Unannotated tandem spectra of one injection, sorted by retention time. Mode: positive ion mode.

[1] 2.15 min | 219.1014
Product m/z	Relative
63.9527	5
129.0700	13
131.0856	24
141.0698	17
157.0647	17
158.0726	7
159.0804	28
169.0646	14
170.0723	6
174.0674	46
175.0752	10
186.0672	13
188.0831	3
189.0909	100
190.0942	7
191.1068	6
201.0909	41
219.1014	40

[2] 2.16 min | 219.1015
Product m/z	Relative
129.0700	17
131.0856	32
132.0890	5
141.0699	20
157.0648	20
158.0722	9
159.0805	28
160.0837	6
169.0646	14
170.0713	7
174.0675	53
175.0734	17
186.0675	13
189.0910	100
190.0943	25
201.0909	40
202.0943	11
219.1015	36

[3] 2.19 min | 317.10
Product m/z	Relative
123.0440	33
137.0597	6
147.0440	20
153.0179	21
154.0215	20
161.0594	3
163.0388	6
165.0544	100
189.1275	3
207.0660	10
317.0991	17

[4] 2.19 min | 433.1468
Product m/z	Relative
96.0812	2
106.9076	2
114.0917	4
153.0182	4
221.7613	3
257.8276	3
433.1458	100

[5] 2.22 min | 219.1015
Product m/z	Relative
129.0700	15
131.0856	27
141.0700	16
157.0647	20
158.0726	5
159.0068	7
159.0804	24
159.1166	5
169.0645	14
170.0722	5
174.0676	45
175.0751	11
186.0675	13
189.0910	100
190.0950	7
191.1065	6
201.0910	39
219.1014	41

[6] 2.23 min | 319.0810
Product m/z	Relative
119.0493	4
123.0442	19
147.0440	24
165.0546	8
167.0338	100
197.0439	3

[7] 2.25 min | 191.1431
Product m/z	Relative
69.0341	14
69.0705	5
79.0548	7
81.0704	12
93.0703	5
105.0702	5
107.0495	8
107.0859	27
109.1014	11
121.1013	16
131.0856	8
133.1012	100
135.0803	6
137.0961	19
149.1325	18
158.1091	5
173.1325	23
191.1429	28

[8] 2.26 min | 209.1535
Product m/z	Relative
69.0341	7
69.0705	6
81.0704	12
96.0808	5
107.0858	32
109.0651	40
109.1015	9
121.1013	21
123.0805	5
133.1012	100
134.1048	6
135.0804	41
137.0961	98
138.0992	5
149.1325	21
173.1326	7
191.1429	7
203.9385	8

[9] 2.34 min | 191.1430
Product m/z	Relative
69.0341	37
79.0548	46
81.0704	57
83.0497	20
93.0703	20
105.0700	14
107.0494	41
107.0859	98
109.1014	16
121.1013	27
131.0857	22
133.1013	100
135.0806	18
137.0961	27
147.1168	15
149.1326	24
173.1326	35
191.1431	99

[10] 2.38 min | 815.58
Product m/z	Relative
814.5779	100
815.5811	90

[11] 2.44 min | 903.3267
Product m/z	Relative
185.0422	5
355.1158	7
401.1590	5
445.1477	24
463.1579	100
464.1613	11

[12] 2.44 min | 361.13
Product m/z	Relative
69.0342	97
95.0496	51
97.0652	52
109.0653	46
113.0235	74
121.0650	54
135.0443	57
137.0599	82
147.0808	80
157.1013	96
161.0599	55
169.1016	47
185.0961	100
191.0704	97
201.0910	47
213.0914	60
241.1223	91
315.1231	76

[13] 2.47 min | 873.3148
Product m/z	Relative
185.0417	5
355.1157	5
401.1603	3
433.1439	6
445.1472	24
463.1569	100
464.1614	12

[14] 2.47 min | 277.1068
Product m/z	Relative
63.9592	30
79.0547	38
95.0496	26
97.0650	48
107.0495	46
121.0648	43
125.0598	32
135.0443	30
142.0777	24
147.0803	100
153.0546	38
157.1012	56
161.0959	23
175.1120	24
185.0960	72
193.0861	50
213.0906	37
231.1018	23

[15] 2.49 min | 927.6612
Product m/z	Relative
927.6606	100

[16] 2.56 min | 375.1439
Product m/z	Relative
69.0341	48
95.0132	58
95.0494	32
99.0444	47
127.0391	86
145.0648	48
157.0649	75
159.0806	44
173.0597	66
189.0909	100
201.0546	57
219.0648	47
223.1117	54
241.1220	45
251.1065	67
269.1169	47
279.1013	44
375.1433	49

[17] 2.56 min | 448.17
Product m/z	Relative
114.0919	5
334.3061	2
371.1446	15
372.1494	6
385.1631	2
386.1667	2
403.1726	44
404.1763	20
415.1349	11
448.1660	100

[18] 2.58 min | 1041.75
Product m/z	Relative
1040.7457	90
1041.7482	100

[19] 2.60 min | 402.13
Product m/z	Relative
114.0915	21
153.0181	100
154.0214	13
249.1118	4

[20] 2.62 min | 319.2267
Product m/z	Relative
81.0704	63
93.0702	46
95.0858	86
105.0702	42
107.0857	69
119.0856	61
121.1012	55
131.0855	67
133.1011	64
145.1010	73
147.1167	56
159.1167	100
171.1167	59
173.1323	51
199.1480	61
225.1635	42
265.1947	52
283.2053	69

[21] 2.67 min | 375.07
Product m/z	Relative
86.0967	7
114.0915	7
157.0645	8
173.0595	5
186.1490	11
189.0911	8
314.0410	7
316.0566	8
326.0419	5
329.0288	15
342.0365	69
343.0401	7
344.0520	26
345.0227	21
359.0389	7
360.0468	100
361.0502	7
375.0704	85

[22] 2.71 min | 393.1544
Product m/z	Relative
95.0494	63
133.0649	67
137.0595	73
145.0647	75
147.0801	51
149.0233	61
161.0594	89
173.0595	60
181.1013	54
189.0545	72
195.1171	53
209.0957	61
223.1114	93
237.0910	55
251.1062	95
279.1006	52
315.1216	53
361.1273	100

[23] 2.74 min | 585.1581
Product m/z	Relative
114.0916	3
153.0186	24
371.1473	19
383.1108	43
415.1371	100
416.1400	10
433.1457	9
585.1589	69

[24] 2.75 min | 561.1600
Product m/z	Relative
95.0496	47
97.0653	37
121.0651	41
123.0080	35
137.0600	53
145.0651	34
147.0807	100
153.0185	97
157.1015	37
161.0600	40
173.0599	39
185.0963	68
193.0863	49
209.0963	38
213.0910	55
223.1125	39
251.1066	57
279.1014	37

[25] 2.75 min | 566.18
Product m/z	Relative
147.0808	3
153.0185	100
154.0218	45
155.0231	27

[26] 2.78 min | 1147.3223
Product m/z	Relative
153.0183	9
371.1468	6
383.1103	14
415.1366	42
416.1407	3
433.1461	3
585.1584	100
586.1620	11

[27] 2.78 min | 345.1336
Product m/z	Relative
69.0342	32
95.0496	34
97.0289	45
109.0654	27
121.0651	46
123.0443	33
131.0858	29
147.0806	75
151.0390	37
157.1016	29
159.0808	48
175.0755	100
185.0962	49
193.0861	62
203.0704	44
213.0911	43
225.1277	38
253.1222	39

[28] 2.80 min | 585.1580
Product m/z	Relative
67.0205	5
69.9252	8
81.0709	6
109.9172	6
114.0915	8
153.0184	26
224.9495	7
271.1304	23
371.1457	12
383.1105	53
415.1367	100
447.3434	7
496.6875	7
515.5424	7
551.0870	8
585.1575	86

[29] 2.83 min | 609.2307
Product m/z	Relative
83.9676	4
114.0910	9
153.0173	7
262.8741	3
285.6898	3
363.1183	4
379.1134	8
382.1376	21
383.1431	9
394.1371	22
395.1414	6
397.1250	34
400.9714	4
412.1479	100
413.1526	17
448.5129	4
609.2248	18

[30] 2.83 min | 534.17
Product m/z	Relative
114.0912	8
153.0179	100
154.0213	16

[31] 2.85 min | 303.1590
Product m/z	Relative
97.0650	14
99.0806	11
109.1013	25
114.0913	8
123.0441	13
137.0957	17
151.0387	100
151.0751	10
151.1114	27
159.0802	24
177.0908	24
179.1061	14
191.0698	25
217.0854	16
243.1376	9
267.1369	11
285.1482	9
303.1584	96

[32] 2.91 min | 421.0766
Product m/z	Relative
114.0914	8
262.0466	6
263.0541	17
277.0710	4
279.0493	4
291.0494	100
292.0524	6
302.0413	5
305.0645	29
307.0430	8
309.0959	9
317.0641	5
319.0446	38
320.0493	6
333.0605	5
334.0675	29
345.0606	10
361.0533	4

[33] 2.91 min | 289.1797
Product m/z	Relative
81.0702	9
95.0857	12
97.0649	9
121.0649	17
147.0802	75
159.0804	21
161.0958	100
171.0802	24
173.0958	34
175.1116	15
185.0959	26
187.1114	88
197.0955	24
201.1274	12
211.1111	33
213.1268	21
225.1279	15
253.1582	35

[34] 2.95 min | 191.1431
Product m/z	Relative
69.0341	23
69.0705	10
81.0703	10
95.0858	9
107.0858	28
109.1013	25
121.1012	26
131.0854	18
133.1011	100
135.0803	13
135.1167	9
137.0961	11
145.1011	10
147.1166	8
149.1323	26
158.1085	9
173.1323	52
191.1428	57

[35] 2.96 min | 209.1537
Product m/z	Relative
95.0860	8
107.0858	10
109.0649	100
109.1011	11
121.1014	9
123.0803	13
133.1011	11
135.0804	23
137.0960	7
149.0596	9
149.1323	9
151.1114	13
173.1320	9
185.9273	15
186.9262	7
191.1427	22
203.9383	25
209.1530	8

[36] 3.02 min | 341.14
Product m/z	Relative
114.0915	37
137.0596	100
153.0182	30
175.0752	17
187.0749	38
189.0902	19
211.0750	17
217.0858	17
239.0699	27
248.0828	11
263.1064	33
270.0891	35
271.0953	42
276.0782	13
279.1003	13
283.0961	13
291.1010	80
296.1040	12

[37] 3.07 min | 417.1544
Product m/z	Relative
107.0492	4
131.0488	5
145.0646	4
167.0699	100
173.0593	24
181.0491	49
191.0700	22
205.0850	8
233.0795	4

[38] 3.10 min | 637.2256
Product m/z	Relative
60.0720	4
195.0333	4
275.9194	5
286.9490	4
385.1630	5
410.1322	31
425.1201	35
440.1431	100
508.9937	4
515.4506	4
598.3128	5
637.2238	18

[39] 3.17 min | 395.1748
Product m/z	Relative
98.0967	100
182.1536	15
311.1166	50
312.1204	3

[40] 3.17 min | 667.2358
Product m/z	Relative
203.0675	6
205.0467	13
219.0607	3
425.1204	23
439.1373	3
440.1430	100
441.1471	4
450.7238	3
667.2307	15

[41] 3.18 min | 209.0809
Product m/z	Relative
55.0185	17
75.0446	10
91.0545	17
93.0338	30
93.0701	13
103.0542	12
106.0415	61
121.0648	74
125.0596	20
134.0358	12
149.0595	100
153.0907	28
177.0540	29
181.0860	13
185.9276	14
186.9265	13
203.9378	37
209.0808	13

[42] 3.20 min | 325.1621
Product m/z	Relative
61.0110	8
149.0235	54
193.0492	100
203.7917	6
252.3057	7
291.7195	6
325.1613	29

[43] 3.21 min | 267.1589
Product m/z	Relative
67.0547	25
69.0704	21
79.0545	10
81.0704	100
83.0496	9
91.0546	24
93.0704	20
95.0858	34
97.0650	8
105.0702	52
107.0859	22
119.0857	42
121.1012	27
123.1165	47
133.1012	9
147.1169	84
165.1276	17
267.1581	17

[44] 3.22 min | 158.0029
Product m/z	Relative
55.9350	20
74.9380	4
78.9974	18
88.9687	3
90.9480	4
97.0078	33
106.9921	91
107.9506	4
115.9641	9
117.9595	3
125.0025	100
128.9507	23
135.9451	11
146.9611	7
153.9556	3

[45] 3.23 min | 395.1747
Product m/z	Relative
98.0967	100
182.1538	17
311.1165	50
312.1189	4

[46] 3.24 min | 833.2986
Product m/z	Relative
65.9703	7
112.1111	3
175.0361	100
205.0470	15
263.9773	3
429.1511	5
439.1381	4
440.1411	5
453.1501	15
594.1830	3
635.2040	4

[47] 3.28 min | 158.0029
Product m/z	Relative
55.9350	18
72.9376	3
74.9380	4
78.9975	19
90.9480	4
97.0079	31
106.9921	93
107.9506	3
115.9641	11
117.9595	4
125.0025	100
128.9507	23
135.9452	10
146.9610	6
153.9558	4

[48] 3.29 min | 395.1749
Product m/z	Relative
98.0966	100
182.1537	15
311.1165	51

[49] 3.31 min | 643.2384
Product m/z	Relative
114.0911	5
131.0493	13
137.0599	5
145.0640	5
153.0539	5
161.0588	4
163.0751	13
167.0699	66
173.0591	16
181.0494	100
187.0755	4
191.0698	92
192.0717	4
205.0872	4
207.0656	5
208.0723	4
233.0797	5
526.3242	4

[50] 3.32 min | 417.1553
Product m/z	Relative
98.0965	5
123.0439	4
131.0492	8
163.0751	5
167.0699	100
173.0589	24
181.0492	64
191.0697	28
417.1540	27

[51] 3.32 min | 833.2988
Product m/z	Relative
64.9893	4
64.9929	11
175.0363	100
205.0467	30
410.1339	3
415.1344	8
429.1497	10
440.1436	7
453.1484	12

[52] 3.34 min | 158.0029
Product m/z	Relative
55.9350	18
72.9375	3
74.9379	4
78.9974	19
88.9687	3
90.9480	4
97.0078	31
106.9921	95
107.9504	4
115.9641	11
117.9594	4
125.0024	100
128.9506	22
135.9452	11
146.9611	6
153.9557	4

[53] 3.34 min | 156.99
Product m/z	Relative
53.9397	5
61.0112	6
72.9374	3
74.9380	25
78.9974	17
92.9484	7
97.0078	30
106.9921	85
110.0715	4
113.9637	4
115.9641	79
116.0051	4
125.0024	100
126.9552	8
133.9499	4
133.9744	13

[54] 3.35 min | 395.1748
Product m/z	Relative
96.0811	3
98.0966	100
182.1538	15
311.1164	50
312.1209	3

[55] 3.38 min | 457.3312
Product m/z	Relative
55.0548	6
57.0703	10
67.0547	7
69.0705	7
81.0703	74
83.0859	6
93.0700	6
95.0859	100
107.0858	6
109.1013	42
121.1011	10
123.1167	48
137.1323	94
147.1168	5
149.1328	10
213.1267	6
215.1431	13
232.0704	17

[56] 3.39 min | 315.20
Product m/z	Relative
69.0341	3
127.0388	6
147.0800	5
153.0181	100
154.0209	5
173.0960	27
185.0961	9
187.1116	33
197.0959	7
199.1114	8
211.1105	10
213.1273	38
223.1112	4
237.1267	8
239.1425	6
279.1746	10

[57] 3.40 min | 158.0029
Product m/z	Relative
55.9350	19
74.9380	5
78.9974	20
90.9480	4
97.0078	31
106.9921	99
107.9505	4
115.9641	12
117.9595	5
125.0025	100
128.9506	22
135.9451	12
146.9611	7
153.9554	3

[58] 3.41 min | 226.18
Product m/z	Relative
55.0548	28
57.0705	19
67.0548	27
69.0704	29
81.0704	67
83.0859	79
93.0702	31
95.0859	60
97.1014	52
100.0760	16
107.0857	48
109.1015	17
121.1012	50
124.1122	16
163.1478	58
180.1743	100
181.1589	16
226.1799	30

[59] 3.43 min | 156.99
Product m/z	Relative
53.9397	6
61.0113	5
72.9376	4
74.9380	25
78.9974	18
92.9484	8
97.0079	33
106.9921	88
110.0714	4
113.9638	3
115.9641	80
116.0052	4
125.0025	100
126.9554	9
133.9501	4
133.9745	12

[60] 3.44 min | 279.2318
Product m/z	Relative
55.0549	14
67.0548	68
69.0704	30
79.0547	17
81.0703	100
83.0859	18
93.0702	23
95.0858	86
107.0858	25
109.1013	56
119.0858	12
121.1012	30
123.1168	22
133.1012	13
135.1168	31
147.1167	14
149.0230	21
261.2211	13

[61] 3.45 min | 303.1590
Product m/z	Relative
95.0860	7
97.0652	7
105.0701	14
109.1012	25
123.0439	6
137.0596	6
137.0960	7
151.0389	100
151.0752	14
151.1115	26
159.0807	8
177.0910	24
179.1060	13
191.0700	26
208.8845	9
226.8933	7
285.1482	6
303.1586	91

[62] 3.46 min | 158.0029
Product m/z	Relative
55.9351	19
74.9380	5
78.9975	18
90.9480	4
97.0079	31
106.9921	97
107.9506	3
115.9641	11
117.9596	4
125.0025	100
128.9507	22
135.9452	10
146.9610	6
153.9557	3

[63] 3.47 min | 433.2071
Product m/z	Relative
55.0549	6
83.0496	9
111.0443	24
127.0754	5
129.0545	4
155.0701	100
156.0734	5
173.0807	20
217.1069	8

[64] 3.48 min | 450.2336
Product m/z	Relative
63.8913	4
63.8951	10
111.0443	12
155.0701	100
156.0736	5
173.0808	25
217.1070	17
433.2075	4

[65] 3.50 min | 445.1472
Product m/z	Relative
51.4457	4
63.8790	81
90.7329	5
96.0041	5
96.7674	17
157.2236	5
195.9016	5
445.1461	100

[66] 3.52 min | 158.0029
Product m/z	Relative
55.9350	19
74.9380	5
78.9975	18
90.9480	4
97.0078	31
106.9921	96
107.9507	4
115.9641	12
117.9596	5
125.0025	100
128.9507	21
135.9452	10
146.9611	6
153.9556	4

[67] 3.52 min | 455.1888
Product m/z	Relative
56.8458	1
59.7904	1
62.5651	1
62.6250	1
64.3715	3
64.3751	13
81.5542	2
104.0188	1
151.8474	1
455.1878	100

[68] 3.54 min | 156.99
Product m/z	Relative
53.9397	6
72.9376	3
74.9380	24
78.9974	17
92.9483	8
97.0078	32
106.9921	86
110.0714	4
113.9638	4
115.9641	76
116.0053	4
125.0024	100
126.9553	7
133.9496	3
133.9744	14

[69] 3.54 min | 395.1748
Product m/z	Relative
64.8839	5
98.0966	100
182.1540	14
311.1162	47
312.1194	4

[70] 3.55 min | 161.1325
Product m/z	Relative
55.0548	2
67.0547	6
69.0703	3
79.0547	6
81.0703	10
91.0546	18
93.0701	8
95.0859	5
105.0701	42
107.0856	3
119.0856	57
119.9572	8
120.0891	3
133.0649	5
133.1011	47
134.1046	2
138.0341	4
161.1322	100

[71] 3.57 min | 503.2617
Product m/z	Relative
185.0417	3
473.2501	13
474.2523	2
503.2608	100

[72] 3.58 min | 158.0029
Product m/z	Relative
55.9350	18
74.9380	5
78.9975	20
90.9480	4
97.0079	31
106.9921	100
107.9506	3
115.9641	13
117.9595	4
125.0025	97
128.9507	21
135.9452	12
146.9611	6
153.9558	3

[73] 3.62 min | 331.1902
Product m/z	Relative
95.0855	3
109.1012	11
121.0644	4
121.1012	4
125.0955	15
135.0799	16
137.0966	4
149.0959	3
163.0750	100
163.1114	11
177.0910	18
181.1218	4
201.0900	3
285.8516	11
295.1673	4
313.1779	4

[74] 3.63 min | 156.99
Product m/z	Relative
53.9397	6
61.0112	4
72.9376	4
74.9380	25
78.9974	16
92.9483	8
97.0079	29
106.9921	83
110.0713	4
113.9638	4
115.9641	76
125.0025	100
126.9554	8
133.9500	3
133.9745	15

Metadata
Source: Euphorbiaceae
Acquired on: Q-Exactive Plus
Study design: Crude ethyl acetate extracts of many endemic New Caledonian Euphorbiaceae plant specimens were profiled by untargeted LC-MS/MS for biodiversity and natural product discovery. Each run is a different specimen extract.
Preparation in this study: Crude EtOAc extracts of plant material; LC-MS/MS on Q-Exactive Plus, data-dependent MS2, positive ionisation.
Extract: ethyl acetate
Setting: New Caledonia
Material: plant crude extract
Method: Q-Exactive Plus, ddMS2, positive mode
Data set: New Caledonian Euphorbiaceae part2
Accession: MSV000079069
